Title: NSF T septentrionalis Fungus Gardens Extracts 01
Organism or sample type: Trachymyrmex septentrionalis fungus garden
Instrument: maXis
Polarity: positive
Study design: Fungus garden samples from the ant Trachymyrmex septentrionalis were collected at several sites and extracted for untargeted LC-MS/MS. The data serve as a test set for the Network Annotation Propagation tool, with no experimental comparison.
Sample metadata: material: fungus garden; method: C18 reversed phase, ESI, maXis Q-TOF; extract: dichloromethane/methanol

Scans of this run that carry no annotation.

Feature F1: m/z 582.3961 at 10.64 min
192.1438:9 | 221.2299:6 | 225.2192:6 | 261.2480:7 | 282.2792:6 | 299.2614:33 | 311.3168:8 | 327.0851:9 | 341.3037:20 | 342.3112:7 | 361.2185:5 | 453.2279:6 | 525.3104:5 | 565.5121:14 | 566.5284:8 | 567.3837:5 | 580.3904:18 | 582.3884:100

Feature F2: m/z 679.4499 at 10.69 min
231.1703:15 | 376.3202:12 | 455.2085:12 | 464.0041:12 | 511.2635:100 | 512.2610:38 | 551.3165:20 | 552.3318:19 | 567.3249:56 | 567.3750:14 | 608.3981:18 | 623.3879:46 | 624.3746:17 | 633.5554:11 | 644.4581:13 | 676.5421:12 | 677.3729:66 | 679.4493:13

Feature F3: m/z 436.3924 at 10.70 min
193.1216:2 | 243.1726:3 | 263.0809:3 | 284.2899:2 | 296.2356:4 | 317.3297:2 | 337.2865:4 | 341.0791:3 | 350.2860:3 | 352.3580:7 | 353.3504:3 | 365.2949:4 | 378.0414:3 | 378.2219:3 | 433.2757:3 | 434.2505:8 | 434.3746:2 | 436.3943:100

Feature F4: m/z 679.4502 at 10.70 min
191.1460:30 | 224.1035:14 | 241.1281:14 | 279.0779:14 | 309.1545:22 | 363.1616:13 | 455.2188:21 | 511.2603:49 | 512.2847:20 | 567.3179:24 | 568.3292:31 | 607.4498:13 | 608.3994:21 | 623.3855:23 | 624.3940:37 | 676.4745:17 | 677.3805:100 | 677.8184:15

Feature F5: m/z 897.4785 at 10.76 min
415.1691:7 | 415.2202:7 | 426.0825:6 | 446.1140:6 | 563.2288:75 | 564.2272:45 | 565.2271:20 | 594.9276:7 | 619.2880:100 | 620.2969:21 | 621.2947:20 | 675.3456:52 | 676.3601:7 | 677.3572:19 | 677.8777:8 | 731.4169:9 | 768.3726:10 | 823.4091:6

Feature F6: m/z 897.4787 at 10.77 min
283.2551:13 | 415.1746:13 | 472.2438:12 | 473.2388:9 | 545.3640:9 | 563.2225:71 | 564.2314:13 | 565.2625:12 | 619.2920:100 | 620.2904:44 | 675.3568:44 | 676.3518:25 | 677.3752:17 | 732.3984:12 | 732.4297:9 | 823.3969:14 | 875.4375:15 | 881.7322:11

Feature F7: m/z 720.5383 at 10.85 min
264.2416:11 | 324.1422:25 | 390.2630:9 | 436.2639:23 | 437.2683:15 | 453.2149:21 | 453.2961:11 | 496.2765:12 | 549.4048:14 | 577.5051:11 | 579.3639:21 | 603.5297:11 | 608.4208:44 | 609.4070:22 | 705.4901:34 | 706.4987:12 | 718.5127:11 | 720.5355:100

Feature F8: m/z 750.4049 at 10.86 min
691.4891:3 | 709.3797:100 | 710.3807:47 | 711.3791:44 | 712.3882:15

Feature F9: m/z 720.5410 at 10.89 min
232.1360:9 | 278.1344:11 | 306.1349:9 | 324.1339:22 | 385.3376:9 | 421.2062:13 | 423.1606:9 | 453.2238:12 | 496.2796:11 | 496.3112:19 | 504.4149:9 | 548.3894:15 | 564.4356:9 | 603.5432:22 | 608.4157:58 | 610.4351:12 | 705.4968:41 | 720.5462:100

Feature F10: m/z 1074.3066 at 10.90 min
239.0941:13 | 281.0514:18 | 299.0612:31 | 301.0508:13 | 355.0707:100 | 356.0696:59 | 357.0645:26 | 358.0716:13 | 359.0233:51 | 360.0290:24 | 371.1001:83 | 372.1006:16 | 373.0953:20 | 415.0355:15 | 429.0872:63 | 430.0870:22 | 431.0854:16 | 445.1153:42

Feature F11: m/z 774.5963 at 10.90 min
219.1753:11 | 223.0936:14 | 267.0879:10 | 285.0042:10 | 285.0976:22 | 293.1882:13 | 396.4144:10 | 446.1162:12 | 455.3122:19 | 511.3549:34 | 512.3590:35 | 513.3636:17 | 553.4290:10 | 555.4209:26 | 591.4704:12 | 759.5837:24 | 771.5899:13 | 774.5947:100

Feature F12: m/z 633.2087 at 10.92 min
175.0180:12 | 182.1887:16 | 187.1159:31 | 188.1131:13 | 223.0973:13 | 244.1874:13 | 259.1523:12 | 280.1977:16 | 299.2861:12 | 354.0990:64 | 355.1134:25 | 364.1656:13 | 396.1425:20 | 410.1642:45 | 411.1620:13 | 466.2227:100 | 467.2204:28 | 633.2118:26

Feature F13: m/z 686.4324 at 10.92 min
211.0542:10 | 221.0418:21 | 239.0513:56 | 353.0976:20 | 431.1400:24 | 439.2092:12 | 465.2108:10 | 543.2583:12 | 543.2794:12 | 544.2671:21 | 557.2759:33 | 565.3419:83 | 566.3557:16 | 591.3563:54 | 592.3638:18 | 669.4034:100 | 670.4071:64 | 671.4106:20

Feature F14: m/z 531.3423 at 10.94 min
167.9951:4 | 185.1334:6 | 264.2303:4 | 269.2346:4 | 310.3398:4 | 365.3708:4 | 372.2777:4 | 401.3556:4 | 404.2469:59 | 405.2448:25 | 406.2385:6 | 407.2391:7 | 407.2677:4 | 418.3795:5 | 432.2390:100 | 433.2491:20 | 434.2304:16 | 528.4182:7

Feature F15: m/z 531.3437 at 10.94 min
167.9973:11 | 269.2434:9 | 270.2462:8 | 289.2108:13 | 290.1678:9 | 321.1897:8 | 356.3017:9 | 364.3563:8 | 390.3130:8 | 400.2756:9 | 404.2429:76 | 405.2486:31 | 406.2370:9 | 416.2834:10 | 432.2377:100 | 433.2428:20 | 434.2240:24 | 529.4440:8

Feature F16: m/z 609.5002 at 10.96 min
175.1131:3 | 188.9785:3 | 191.1414:12 | 204.1487:4 | 215.0542:3 | 231.2522:4 | 232.1881:3 | 247.2042:100 | 248.2093:14 | 296.2672:5 | 322.2700:3 | 346.2436:3 | 351.1797:3 | 374.2753:4 | 469.3405:3 | 479.2519:3 | 607.5310:5 | 609.4962:3

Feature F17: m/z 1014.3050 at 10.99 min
237.0790:72 | 239.0952:14 | 299.0587:52 | 300.0576:12 | 301.0635:22 | 355.0734:100 | 356.0720:23 | 357.0689:28 | 359.0288:50 | 371.0986:38 | 373.0782:10 | 374.0885:15 | 415.0289:17 | 417.0420:12 | 429.0869:45 | 430.0865:31 | 431.0924:23 | 445.1143:17

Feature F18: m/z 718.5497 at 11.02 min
191.1454:44 | 192.1448:13 | 215.0465:100 | 264.2730:10 | 271.1102:74 | 272.1135:27 | 295.2057:8 | 296.3015:9 | 300.2908:11 | 309.0920:9 | 327.0913:9 | 365.1507:28 | 383.1674:9 | 453.2400:15 | 579.3572:27 | 703.4767:11 | 705.4942:28 | 705.5460:11

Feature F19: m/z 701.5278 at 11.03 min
191.1425:83 | 215.0441:72 | 259.1664:13 | 271.1091:100 | 309.0884:15 | 358.1313:17 | 383.3275:13 | 453.2157:31 | 479.2379:14 | 557.2816:52 | 558.2858:24 | 577.4939:13 | 579.3524:72 | 580.3547:25 | 683.4250:99 | 684.4273:34 | 685.4318:17 | 686.4200:13

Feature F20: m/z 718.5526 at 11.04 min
191.1424:46 | 192.1467:13 | 215.0447:100 | 217.0499:8 | 227.2035:10 | 259.1112:8 | 271.1100:60 | 272.1120:11 | 283.2699:9 | 309.0834:11 | 327.1070:8 | 365.1464:14 | 421.2175:10 | 453.2107:17 | 576.5146:9 | 579.3585:37 | 703.4811:20 | 705.5023:36

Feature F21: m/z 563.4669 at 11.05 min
192.1097:12 | 209.1155:100 | 210.1179:19 | 237.1142:64 | 238.1189:13 | 245.1929:11 | 251.1783:10 | 282.2858:17 | 287.1926:9 | 291.1579:13 | 310.3140:35 | 332.2887:14 | 336.2633:9 | 400.2099:10 | 405.3687:9 | 520.9349:9 | 561.3483:22 | 561.4862:15

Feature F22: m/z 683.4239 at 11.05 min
195.0668:12 | 221.0459:16 | 223.0671:13 | 239.0559:49 | 241.0723:33 | 257.0588:17 | 353.0910:16 | 431.1417:20 | 433.1640:12 | 453.2169:20 | 479.2277:20 | 495.2648:18 | 558.2918:19 | 579.3592:29 | 605.3807:15 | 669.4211:14 | 681.5018:13 | 683.4243:100

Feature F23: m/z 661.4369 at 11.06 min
202.1565:8 | 250.2098:11 | 292.0982:9 | 327.2397:11 | 362.3812:9 | 374.2248:10 | 401.2888:10 | 493.2451:22 | 495.2563:23 | 549.3151:47 | 550.3153:28 | 551.3251:15 | 552.3510:16 | 577.4372:9 | 605.3729:100 | 606.3754:25 | 607.3782:9 | 661.4366:15

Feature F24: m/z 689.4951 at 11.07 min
221.0438:11 | 241.0714:45 | 436.3765:9 | 465.2436:21 | 562.2393:8 | 565.3426:12 | 577.3767:36 | 578.3735:15 | 579.3837:10 | 591.3552:18 | 592.3730:8 | 619.3054:10 | 633.5545:8 | 659.4384:16 | 669.4457:8 | 670.4119:13 | 686.4363:12 | 689.4906:100

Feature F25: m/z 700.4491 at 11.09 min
191.1420:24 | 215.0505:10 | 271.1119:7 | 327.0791:13 | 431.1375:12 | 453.2154:16 | 479.2321:19 | 480.2330:8 | 557.2833:46 | 558.2849:21 | 571.2957:8 | 579.3633:30 | 580.3588:16 | 605.3781:27 | 606.3881:8 | 683.4211:100 | 684.4258:59 | 685.4342:16

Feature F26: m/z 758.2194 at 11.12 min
184.0742:39 | 222.0847:10 | 225.0431:14 | 239.0935:16 | 281.0511:21 | 282.0530:10 | 283.0410:9 | 299.0617:100 | 300.0628:22 | 301.0598:14 | 341.0199:25 | 355.0714:33 | 359.0275:56 | 360.0251:20 | 361.0237:14 | 415.0365:36 | 416.0407:13 | 429.0872:22

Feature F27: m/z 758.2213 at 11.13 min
184.0746:27 | 221.0829:11 | 225.0430:19 | 239.0946:26 | 281.0503:38 | 299.0613:100 | 300.0627:17 | 301.0570:15 | 341.0195:32 | 355.0708:38 | 356.0676:15 | 359.0279:69 | 360.0310:17 | 361.0287:14 | 415.0351:49 | 416.0372:23 | 429.0874:23 | 503.1054:12

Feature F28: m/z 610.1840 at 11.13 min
221.0855:15 | 239.0947:37 | 240.0951:15 | 266.9984:19 | 281.0494:19 | 285.0100:43 | 286.0067:11 | 299.0610:54 | 300.0627:14 | 344.9765:14 | 355.0709:100 | 356.0692:39 | 357.0659:25 | 400.9867:18 | 415.0351:13 | 416.0394:12 | 418.9921:22 | 420.9869:11

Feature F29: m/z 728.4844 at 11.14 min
203.0710:6 | 209.1334:7 | 213.1432:7 | 236.2093:6 | 265.0645:5 | 343.2189:5 | 365.1437:5 | 389.2608:7 | 599.5368:6 | 683.4359:5 | 684.4191:7 | 689.3723:5 | 707.5023:14 | 710.5793:7 | 724.5162:7 | 725.4707:9 | 725.5292:7 | 728.4864:100

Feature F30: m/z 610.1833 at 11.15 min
221.0851:11 | 239.0943:40 | 266.9982:13 | 268.9786:8 | 281.0507:13 | 285.0085:48 | 286.0099:12 | 299.0616:44 | 300.0624:17 | 303.0179:8 | 344.9762:10 | 355.0695:100 | 356.0715:32 | 357.0700:15 | 373.0779:9 | 400.9844:19 | 415.0368:11 | 418.9949:21

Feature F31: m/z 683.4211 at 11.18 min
189.0903:11 | 327.0719:27 | 353.0918:28 | 431.1351:14 | 453.2173:72 | 454.2209:14 | 479.2308:27 | 480.2365:28 | 497.2747:15 | 557.2773:28 | 558.2830:23 | 579.3599:88 | 580.3613:13 | 605.3746:100 | 606.3768:17 | 607.3885:14 | 664.4620:10 | 683.4173:75

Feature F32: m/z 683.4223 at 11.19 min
201.0518:12 | 327.0774:54 | 328.0912:15 | 353.0908:56 | 453.2167:88 | 454.2221:29 | 479.2325:81 | 480.2325:25 | 495.2581:12 | 557.2772:33 | 558.2857:20 | 579.3618:53 | 580.3679:28 | 605.3741:86 | 606.3783:39 | 607.3932:27 | 607.4393:12 | 683.4210:100

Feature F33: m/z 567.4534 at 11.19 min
175.0149:98 | 197.1500:8 | 221.1156:7 | 231.0784:100 | 232.0819:21 | 233.0765:8 | 249.0817:14 | 282.2735:8 | 283.2901:14 | 287.1403:19 | 334.3176:12 | 361.3724:10 | 414.1834:10 | 436.3548:10 | 480.4111:11 | 488.3655:16 | 551.9688:7 | 565.4788:7

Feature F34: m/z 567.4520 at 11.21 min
175.0154:70 | 175.0631:6 | 176.0211:10 | 204.1475:5 | 215.0425:7 | 231.0764:100 | 232.0817:11 | 233.0894:5 | 249.0872:7 | 257.1895:5 | 282.2758:4 | 310.3072:11 | 311.2921:5 | 365.2266:4 | 369.3438:4 | 401.3125:6 | 421.9934:5 | 432.3806:4

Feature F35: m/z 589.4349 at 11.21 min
199.1420:10 | 239.0945:10 | 239.2357:11 | 256.2291:12 | 258.9081:12 | 283.2618:100 | 284.2624:19 | 285.2743:14 | 309.1225:33 | 310.1242:10 | 405.3650:13 | 449.2752:77 | 450.2893:27 | 506.3567:9 | 586.5570:12 | 587.4933:9 | 587.5468:15 | 589.4416:88

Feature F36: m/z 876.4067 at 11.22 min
170.9664:25 | 181.0436:41 | 186.9498:8 | 213.0173:35 | 216.9057:8 | 266.9130:44 | 297.1136:12 | 340.9317:39 | 342.9182:16 | 342.9663:9 | 363.1689:10 | 425.0209:17 | 427.0651:15 | 438.9062:8 | 617.2305:9 | 873.6386:100 | 874.6392:35 | 874.7892:8

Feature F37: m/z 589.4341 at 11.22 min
177.0311:9 | 190.1013:9 | 221.2327:9 | 236.0508:12 | 255.2355:14 | 283.2627:33 | 284.2592:10 | 309.1223:17 | 310.1262:12 | 310.3077:11 | 393.2124:13 | 449.2727:39 | 450.2780:20 | 451.2968:10 | 587.4666:9 | 587.5135:11 | 587.6479:12 | 589.4388:100

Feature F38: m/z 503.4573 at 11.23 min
197.0653:4 | 207.1139:10 | 211.0236:7 | 223.1451:100 | 224.1520:17 | 230.0883:8 | 278.2797:7 | 287.0170:5 | 301.2892:7 | 388.2611:7 | 434.4308:10 | 439.1003:9 | 457.2752:12 | 484.4668:12 | 501.3611:6

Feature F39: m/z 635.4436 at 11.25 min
224.1507:5 | 231.0691:4 | 243.1392:7 | 255.2323:6 | 304.7653:4 | 327.0692:6 | 349.1339:4 | 403.1623:5 | 415.3713:6 | 454.2455:6 | 506.2764:4 | 579.3716:5 | 592.4686:4 | 603.4814:5 | 620.4246:6 | 621.4147:6 | 632.6114:12 | 635.4396:100

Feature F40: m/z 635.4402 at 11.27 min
261.1499:5 | 315.3085:5 | 328.0913:7 | 333.2916:7 | 352.3236:8 | 379.2987:7 | 390.0142:10 | 397.2013:5 | 439.3784:5 | 479.2371:9 | 560.2922:9 | 578.3679:9 | 591.4566:12 | 620.4415:5 | 632.5070:9 | 633.4849:7 | 633.5279:5 | 635.4431:100

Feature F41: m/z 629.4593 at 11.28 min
221.1753:7 | 223.1421:9 | 282.0584:17 | 293.0779:8 | 339.3198:9 | 349.3182:8 | 355.1292:11 | 404.1217:11 | 415.2608:10 | 420.9858:7 | 499.3215:13 | 555.3752:12 | 571.4805:8 | 573.3867:8 | 583.4512:9 | 611.4331:18 | 613.5607:8 | 629.4589:100

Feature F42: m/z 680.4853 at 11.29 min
187.0774:6 | 205.1209:6 | 266.1198:6 | 309.2820:7 | 439.1992:10 | 479.2309:10 | 495.2673:44 | 496.2664:26 | 497.2665:7 | 551.3281:100 | 551.4358:7 | 552.3334:28 | 553.3367:10 | 605.3734:8 | 607.3906:75 | 608.3938:31 | 609.3837:10 | 663.4437:10

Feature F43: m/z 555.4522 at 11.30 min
194.1938:35 | 219.2090:22 | 233.0481:39 | 243.0705:27 | 261.1279:25 | 269.1474:29 | 275.1444:72 | 284.2221:25 | 352.1985:24 | 369.2318:22 | 373.0864:29 | 401.2765:79 | 415.3004:100 | 416.2906:56 | 474.1257:23 | 553.3323:21 | 553.4211:25 | 555.4488:81

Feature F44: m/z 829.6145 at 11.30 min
258.0440:7 | 289.9636:9 | 297.0085:9 | 299.0714:11 | 307.2608:41 | 312.0822:9 | 355.0782:9 | 357.0717:14 | 381.1210:8 | 410.1727:12 | 415.0277:9 | 486.1042:8 | 605.5607:8 | 705.4984:10 | 707.4811:14 | 807.4203:10 | 826.6606:9 | 829.6176:100

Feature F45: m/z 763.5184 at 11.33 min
184.0744:13 | 185.0754:11 | 341.3079:15 | 453.2074:11 | 467.3038:8 | 483.3011:12 | 495.2699:9 | 525.8622:10 | 551.3181:12 | 566.5229:13 | 579.3704:13 | 607.3966:12 | 608.2617:9 | 664.3154:100 | 665.3301:21 | 666.3143:15 | 705.5015:37 | 706.5247:11

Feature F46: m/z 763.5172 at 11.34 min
331.2039:15 | 371.2458:14 | 496.8362:24 | 505.3383:29 | 532.2286:14 | 551.3364:51 | 552.3307:22 | 565.5311:17 | 579.3564:19 | 607.3872:24 | 608.2521:31 | 634.4594:15 | 649.2866:17 | 664.3171:100 | 665.3174:50 | 666.3113:32 | 705.5074:16 | 719.3589:16

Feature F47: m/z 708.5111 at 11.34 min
439.2094:13 | 453.2133:22 | 495.2657:64 | 496.2712:32 | 551.3257:89 | 552.3389:32 | 579.3712:15 | 580.3525:10 | 607.3901:100 | 608.3878:39 | 647.4235:15 | 663.4538:44 | 664.4701:25 | 665.4524:10 | 687.4449:19 | 692.9161:11 | 705.5032:18 | 706.5017:12

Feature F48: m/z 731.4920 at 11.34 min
171.1255:11 | 238.1532:11 | 495.2861:11 | 551.3208:22 | 607.3878:33 | 647.4163:35 | 663.4539:27 | 686.4371:42 | 687.4484:77 | 688.4327:24 | 691.4125:18 | 692.4168:12 | 720.3646:30 | 721.3843:15 | 723.3812:15 | 727.4861:15 | 728.4947:100 | 729.4955:29

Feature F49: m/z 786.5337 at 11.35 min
184.0737:100 | 185.0744:15 | 275.1610:7 | 313.1960:6 | 337.1628:10 | 453.2137:6 | 495.2654:54 | 496.2699:12 | 551.3289:72 | 552.3318:21 | 553.3594:7 | 607.3889:80 | 608.3922:17 | 609.3939:12 | 650.3449:6 | 663.4586:33 | 664.4647:19 | 720.3603:7

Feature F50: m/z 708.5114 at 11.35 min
327.0712:11 | 439.2071:14 | 453.2198:29 | 495.2683:71 | 496.2624:32 | 551.3326:100 | 552.3282:29 | 579.3635:33 | 580.3625:17 | 607.3924:99 | 608.3926:27 | 647.4130:8 | 663.4506:28 | 664.4609:21 | 682.4267:8 | 687.4453:11 | 705.4937:28 | 706.5108:19

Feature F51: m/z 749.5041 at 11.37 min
205.0961:9 | 311.3002:16 | 432.2287:10 | 495.2711:36 | 496.2621:10 | 497.2684:11 | 551.3252:100 | 552.3356:33 | 553.3502:10 | 607.3973:41 | 608.3936:43 | 663.4559:36 | 664.4697:9 | 677.3253:9 | 685.4246:31 | 687.4642:16 | 705.5139:10 | 745.8334:12

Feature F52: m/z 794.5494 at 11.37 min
283.2664:21 | 285.1144:10 | 377.2205:19 | 439.2106:15 | 495.2714:48 | 496.2778:26 | 532.3304:14 | 551.3322:87 | 552.3298:31 | 566.3447:11 | 607.3965:100 | 608.4000:41 | 623.4069:13 | 663.4716:49 | 664.4583:37 | 665.4521:28 | 755.3500:25 | 792.5554:13

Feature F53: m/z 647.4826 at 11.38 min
187.0728:29 | 197.1011:17 | 209.0927:16 | 214.0977:16 | 223.1133:28 | 224.0787:18 | 225.0931:100 | 227.1089:26 | 239.1085:31 | 251.1099:54 | 252.1165:26 | 253.1212:37 | 265.1212:27 | 269.2242:16 | 278.1279:18 | 291.1476:16 | 591.4330:16 | 647.4919:25

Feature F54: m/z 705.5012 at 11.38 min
327.0789:14 | 328.0785:14 | 453.2172:45 | 454.2192:14 | 455.2350:11 | 495.2654:32 | 551.3265:90 | 552.3289:16 | 579.3608:61 | 580.3650:21 | 581.3680:21 | 607.3899:59 | 608.4020:14 | 663.4542:31 | 685.4389:100 | 686.4345:34 | 687.4488:25 | 705.5054:67

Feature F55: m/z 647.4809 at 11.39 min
183.0775:44 | 187.0732:25 | 188.0948:14 | 189.1631:19 | 197.0952:38 | 199.0869:14 | 211.0768:15 | 217.1910:12 | 225.0899:100 | 226.0915:14 | 227.1028:15 | 251.1051:83 | 265.1186:14 | 293.1579:17 | 307.1750:15 | 319.1740:16 | 455.2921:14 | 644.5294:24

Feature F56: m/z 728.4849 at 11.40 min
302.0157:2 | 340.1514:2 | 496.2772:3 | 552.3306:3 | 581.3606:3 | 642.4420:2 | 685.4322:100 | 686.4346:38 | 687.4370:12 | 688.4576:2 | 726.4791:3 | 728.4824:88

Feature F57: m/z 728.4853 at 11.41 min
237.1437:3 | 262.1266:4 | 313.2255:3 | 350.2339:2 | 361.1327:3 | 554.3507:4 | 608.4247:3 | 610.3941:3 | 647.3947:2 | 685.4346:66 | 685.8556:2 | 686.4362:55 | 686.5045:5 | 687.4471:10 | 688.4522:3 | 708.4927:2 | 708.5764:2 | 728.4844:100

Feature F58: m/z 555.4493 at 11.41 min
175.1465:8 | 221.1377:19 | 223.0590:9 | 261.1213:54 | 262.1224:14 | 268.0024:12 | 282.2835:25 | 307.3025:24 | 361.1991:14 | 368.3480:10 | 379.3357:14 | 384.2511:18 | 401.2784:16 | 415.2837:41 | 416.2993:17 | 555.4554:100

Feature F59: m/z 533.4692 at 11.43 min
213.1598:9 | 258.0016:6 | 281.3133:11 | 282.2809:100 | 299.3062:17 | 369.3405:16 | 379.4032:19 | 452.3607:6 | 491.3358:13 | 503.3189:11 | 531.4902:15

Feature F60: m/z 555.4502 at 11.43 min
208.1275:8 | 239.1655:10 | 250.9864:15 | 261.1226:10 | 275.1369:13 | 286.9993:14 | 299.0548:10 | 332.0326:12 | 386.3765:9 | 387.2699:10 | 401.2739:23 | 402.3011:12 | 415.2933:33 | 416.2988:16 | 417.3052:10 | 423.3578:8 | 553.5436:17 | 555.4536:100

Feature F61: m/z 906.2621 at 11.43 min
225.0424:14 | 239.0942:43 | 281.0538:15 | 285.0107:20 | 286.0206:12 | 295.0995:17 | 299.0585:52 | 303.0236:15 | 355.0725:100 | 356.0684:41 | 357.0705:20 | 359.0276:52 | 361.0291:21 | 373.0934:32 | 415.0313:22 | 416.0308:20 | 429.0900:68 | 430.0849:34

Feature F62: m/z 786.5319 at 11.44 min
184.0774:100 | 185.0718:13 | 205.1324:14 | 309.8437:13 | 421.1136:16 | 551.3187:30 | 557.2764:12 | 608.4016:14 | 663.4822:20 | 664.4691:14 | 695.4169:11 | 705.4927:11 | 705.5359:14 | 706.5061:13 | 727.4747:59 | 727.5275:21 | 728.4855:22 | 757.3918:12

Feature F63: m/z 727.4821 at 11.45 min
233.1771:1 | 235.0945:1 | 314.2014:1 | 344.1719:1 | 453.2117:1 | 496.2617:1 | 567.7775:1 | 571.3068:1 | 579.3687:2 | 580.3675:2 | 581.3776:3 | 685.4296:7 | 686.4464:5 | 706.5027:4 | 707.5157:3 | 708.5034:1 | 708.5313:1 | 727.4857:100

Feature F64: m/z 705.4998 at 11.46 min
225.1122:4 | 297.2671:5 | 327.0782:29 | 356.0618:4 | 361.0311:5 | 453.2185:34 | 454.2219:9 | 495.2618:5 | 551.3232:11 | 565.3740:4 | 579.3583:100 | 579.4537:4 | 580.3580:37 | 581.3670:16 | 607.3859:6 | 641.5818:4 | 685.4518:8 | 705.5057:63

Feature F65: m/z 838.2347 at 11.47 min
227.0426:21 | 239.0947:60 | 240.0939:46 | 241.0923:34 | 281.0486:27 | 282.0471:26 | 299.0606:68 | 300.0620:53 | 301.0596:89 | 355.0692:93 | 356.0709:75 | 357.0689:100 | 358.0689:59 | 359.0222:29 | 360.0277:41 | 361.0215:29 | 415.0352:25 | 416.0364:25

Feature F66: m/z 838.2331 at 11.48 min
239.0971:42 | 241.0921:21 | 281.0500:17 | 283.0460:20 | 285.0089:21 | 299.0598:43 | 300.0620:36 | 301.0574:39 | 341.0171:15 | 355.0683:100 | 356.0702:79 | 357.0693:90 | 358.0667:39 | 359.0258:19 | 361.0241:22 | 416.0387:15 | 417.0362:23 | 431.0848:17

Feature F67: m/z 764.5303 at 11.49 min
184.0736:10 | 185.1376:15 | 327.0687:9 | 360.0195:10 | 416.0407:11 | 448.3169:8 | 467.3126:11 | 555.3776:12 | 579.3545:33 | 580.3656:27 | 620.9032:8 | 664.3146:10 | 705.4987:100 | 706.4926:37 | 706.5313:21 | 727.4774:17 | 762.5267:9 | 764.5204:11

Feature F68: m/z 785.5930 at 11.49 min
184.0723:100 | 185.0742:12 | 222.0458:14 | 253.1800:11 | 296.0673:9 | 297.2793:9 | 428.2241:12 | 573.4783:7 | 597.4591:7 | 727.4926:41 | 728.4747:20 | 729.5906:9 | 740.4100:7 | 758.5534:8 | 773.4603:13 | 782.6132:8 | 783.3792:8 | 783.7593:8

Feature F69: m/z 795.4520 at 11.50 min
217.1070:5 | 303.2341:7 | 305.0894:7 | 337.1590:6 | 544.2691:5 | 565.3679:4 | 579.3590:5 | 607.3964:4 | 608.3996:5 | 663.4686:5 | 670.4012:6 | 671.4214:9 | 697.4265:5 | 742.3583:5 | 774.4610:6 | 793.5029:8 | 793.5594:11 | 795.4543:100

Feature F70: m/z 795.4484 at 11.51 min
199.0725:3 | 233.0839:5 | 300.0611:6 | 311.2925:5 | 327.0753:4 | 552.3333:3 | 575.2702:3 | 618.5139:4 | 624.9440:4 | 667.5291:5 | 669.4149:5 | 671.4446:5 | 697.4375:4 | 737.4922:4 | 772.3615:4 | 792.5731:4 | 793.4996:7 | 795.4485:100

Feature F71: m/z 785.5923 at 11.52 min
184.0730:100 | 204.1533:8 | 234.1544:6 | 273.0744:7 | 299.0624:8 | 308.2738:6 | 309.2689:11 | 333.2040:6 | 438.2871:7 | 528.9614:6 | 541.4134:6 | 600.4081:6 | 687.7971:7 | 727.4790:24 | 728.4835:22 | 731.4788:7 | 765.4905:7 | 785.5872:37

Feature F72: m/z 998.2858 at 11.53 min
223.0624:8 | 281.0507:14 | 285.0101:8 | 297.0807:10 | 299.0621:25 | 300.0620:18 | 301.0585:10 | 355.0700:100 | 356.0687:34 | 357.0682:25 | 359.0277:49 | 360.0302:24 | 371.1003:49 | 373.0813:11 | 415.0373:11 | 429.0875:53 | 430.0927:21 | 431.0905:14

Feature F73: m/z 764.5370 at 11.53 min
281.2413:10 | 283.2603:12 | 322.2740:15 | 453.2195:18 | 503.3117:10 | 535.2528:11 | 579.3574:25 | 580.3781:13 | 581.3618:10 | 621.4819:10 | 624.4149:11 | 635.9637:12 | 645.4591:11 | 704.5655:11 | 705.4988:100 | 706.5099:60 | 706.6375:11 | 727.4844:26

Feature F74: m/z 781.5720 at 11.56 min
184.0712:54 | 199.1043:10 | 211.1634:9 | 219.1828:13 | 288.1715:11 | 309.2806:19 | 355.0598:9 | 366.1356:10 | 371.0954:11 | 409.2598:15 | 481.2680:11 | 485.2891:17 | 627.4345:9 | 649.4281:12 | 685.4913:13 | 761.5245:9 | 779.4814:11 | 781.5837:100
